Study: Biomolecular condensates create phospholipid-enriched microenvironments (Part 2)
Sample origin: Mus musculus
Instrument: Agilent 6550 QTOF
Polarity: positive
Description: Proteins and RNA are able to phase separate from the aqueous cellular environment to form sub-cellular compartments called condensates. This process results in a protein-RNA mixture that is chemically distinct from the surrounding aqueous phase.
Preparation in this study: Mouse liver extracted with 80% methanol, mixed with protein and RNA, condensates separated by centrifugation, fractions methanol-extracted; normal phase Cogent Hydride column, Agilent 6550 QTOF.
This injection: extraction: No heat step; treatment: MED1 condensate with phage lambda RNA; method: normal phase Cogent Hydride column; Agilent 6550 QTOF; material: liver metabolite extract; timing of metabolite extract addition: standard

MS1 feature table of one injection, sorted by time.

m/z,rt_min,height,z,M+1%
332.2,9.29,1.8e4,-,-
330.2,9.29,1.8e4,-,-
386.3,9.29,1.8e4,-,-
404.3,9.29,1.8e4,-,-
390.2,9.29,1.7e4,-,-
400.3,9.29,1.6e4,-,-
418.3,9.29,1.6e4,-,-
458.4,9.29,1.6e4,-,-
432.3,9.29,1.6e4,-,-
458.4,9.29,1.6e4,-,-
470.3,9.29,1.5e4,-,-
149.0,9.29,1.4e4,-,-
418.3,9.29,1.3e4,-,-
404.3,9.29,1.3e4,-,-
217.1,9.29,1.3e4,-,-
297.3,9.29,1.2e4,-,-
346.2,9.31,2.7e4,-,-
376.2,9.31,2.6e4,-,-
174.1,9.31,2.6e4,-,-
430.3,9.31,2.3e4,-,-
416.3,9.31,2.2e4,-,-
344.2,9.31,1.9e4,-,-
358.3,9.31,1.9e4,-,-
444.3,9.31,1.8e4,-,-
316.2,9.31,1.5e4,-,-
442.4,9.31,1.3e4,-,-
402.3,9.33,2.2e4,-,-
358.1,9.33,2.1e4,-,-
647.1,9.33,2.1e4,-,-
188.1,9.33,1.5e4,-,-
241.2,9.34,2.4e4,-,-
227.2,9.36,2.0e4,-,-
422.8,9.38,2.0e4,-,-
703.0,9.39,2.1e4,-,-
285.2,9.39,1.9e4,-,-
705.0,9.39,1.7e4,-,-
283.3,9.41,1.4e4,-,-
206.1,9.43,2.1e4,-,-
190.1,9.44,3.2e4,-,-
701.0,9.46,2.0e4,-,-
